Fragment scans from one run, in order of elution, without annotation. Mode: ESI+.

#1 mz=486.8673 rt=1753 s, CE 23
55.8891	79
65.9336	83
74.7358	71
75.7595	100
86.1351	78
90.7049	90
97.2750	82
99.4732	93
107.4841	84
178.3569	79
214.9961	74
220.3020	86
303.6397	83
384.0184	89

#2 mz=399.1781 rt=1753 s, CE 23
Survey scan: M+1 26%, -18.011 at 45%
83.8658	2
103.9478	3
111.0132	2
180.2323	3
301.9560	2
307.6685	2
334.1791	2
353.8786	2
399.1778	100

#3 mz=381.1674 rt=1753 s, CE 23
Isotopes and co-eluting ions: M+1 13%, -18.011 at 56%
63.0824	6
68.8934	7
306.2509	6
381.1670	100

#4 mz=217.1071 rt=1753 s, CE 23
108.9923	18
155.0699	34
217.1060	100

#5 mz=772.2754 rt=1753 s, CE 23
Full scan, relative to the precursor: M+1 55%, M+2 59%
80.9450	42
80.9478	80
88.9783	46
107.9663	51
219.9256	47
239.0952	47
295.1028	100
441.4400	46
471.9891	41
532.6061	58
616.8999	43
658.1308	45

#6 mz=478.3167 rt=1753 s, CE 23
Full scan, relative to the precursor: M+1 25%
160.0525	97
174.9541	94
215.0568	95
331.2795	100

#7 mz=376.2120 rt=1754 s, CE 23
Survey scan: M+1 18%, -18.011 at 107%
69.0330	83
74.8942	86
88.9781	85
111.9815	86
114.9167	100
123.0317	83
312.0476	89

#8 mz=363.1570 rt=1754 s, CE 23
61.0178	17
118.0724	18
122.8650	17
233.0553	36
263.8307	19
263.9301	16
299.3000	18
363.1561	100

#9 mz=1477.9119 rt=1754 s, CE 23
164.9900	90
222.1279	85
785.1113	100
924.6510	84
1426.0594	87

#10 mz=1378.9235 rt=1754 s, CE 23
337.3142	98
366.1813	82
401.2945	92
1014.3965	100

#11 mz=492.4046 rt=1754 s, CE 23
80.9345	92
112.9446	92
171.9106	91
173.8933	88
186.0609	97
442.0377	100

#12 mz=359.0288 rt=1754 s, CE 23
57.8823	58
59.3830	71
76.6915	65
77.6960	62
162.8854	63
176.3391	70
202.0655	100
260.4543	53
350.0959	67

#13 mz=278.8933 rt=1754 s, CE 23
89.9010	58
144.9567	53
189.0608	65
200.1935	51
202.0887	100
257.9086	64

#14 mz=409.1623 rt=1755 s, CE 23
55.9006	17
78.0084	24
83.8719	18
409.1629	100

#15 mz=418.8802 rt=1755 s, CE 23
122.9342	84
135.1649	100
146.9413	79
235.1833	98
257.9564	88

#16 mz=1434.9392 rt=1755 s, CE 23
244.9738	79
272.3385	81
403.8954	100
456.1635	81
489.4137	96
541.4459	80
591.6453	91

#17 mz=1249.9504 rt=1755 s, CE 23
629.7786	83
725.3253	86
909.4580	88
920.3677	100
1154.2100	89

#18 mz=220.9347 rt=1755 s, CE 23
71.0813	11
90.9767	100
113.1112	12

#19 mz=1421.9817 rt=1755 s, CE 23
149.9694	38
253.7253	38
633.7451	46
731.7314	35
793.2279	38
991.0889	40
1421.9813	100

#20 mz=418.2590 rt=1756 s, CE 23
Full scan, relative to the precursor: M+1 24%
60.8930	96
96.0042	89
119.1267	83
313.1445	100
336.2599	93
397.7272	84

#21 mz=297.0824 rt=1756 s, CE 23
83.0511	100
131.9436	74
239.2195	81

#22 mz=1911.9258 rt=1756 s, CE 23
187.5625	24
192.6311	20
203.0854	100
223.9169	19
245.1946	22
322.0056	22
460.2402	21
704.5777	22
709.5406	20

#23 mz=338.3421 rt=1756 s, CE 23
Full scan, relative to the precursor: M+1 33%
64.9660	26
91.9533	25
99.9112	26
174.8277	31
255.2441	29
273.0005	25
338.3412	100

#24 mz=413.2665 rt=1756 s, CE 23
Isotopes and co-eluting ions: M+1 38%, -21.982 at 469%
82.9608	15
124.1685	15
200.1421	18
360.8986	15
413.2655	100

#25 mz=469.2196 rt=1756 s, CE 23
61.9782	22
76.9676	25
77.8840	25
84.9281	24
85.9402	24
93.9320	31
130.8823	27
157.1471	24
397.4783	28
431.8625	30
469.2197	100

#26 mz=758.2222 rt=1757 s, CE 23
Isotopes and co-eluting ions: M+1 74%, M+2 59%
149.0449	7
167.0557	9
221.0850	15
225.0432	9
239.0945	21
281.0508	30
299.0618	100
341.0187	8
355.0699	36
359.0283	37
415.0363	40
429.0887	63
503.1077	58
758.2225	10

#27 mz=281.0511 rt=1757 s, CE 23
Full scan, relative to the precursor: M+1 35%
51.0736	38
58.2257	48
59.5382	42
60.7131	38
65.8899	34
89.5561	43
91.5377	47
99.3207	44
227.5478	41
281.0504	100

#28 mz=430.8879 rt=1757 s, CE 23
51.9936	29
90.0483	32
125.0178	29
209.7626	31
312.8775	34
359.0285	40
361.0265	100

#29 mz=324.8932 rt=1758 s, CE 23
51.1041	87
65.5891	79
68.7546	85
69.4113	83
70.7328	82
71.2965	83
72.8174	82
279.3000	100

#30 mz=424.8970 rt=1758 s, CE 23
51.8991	82
59.9883	86
78.0216	99
97.9351	100
102.8649	100
184.1760	99
201.7727	98
269.2858	94
283.2591	100
333.1501	97

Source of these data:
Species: Homo sapiens
MS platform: Thermo Orbitrap Exploris 240
Treatment: mock infection
Time: 72 hours post infection
Material: cultured fibroblast cells
Strain: HFF-hTERT fibroblasts
Sample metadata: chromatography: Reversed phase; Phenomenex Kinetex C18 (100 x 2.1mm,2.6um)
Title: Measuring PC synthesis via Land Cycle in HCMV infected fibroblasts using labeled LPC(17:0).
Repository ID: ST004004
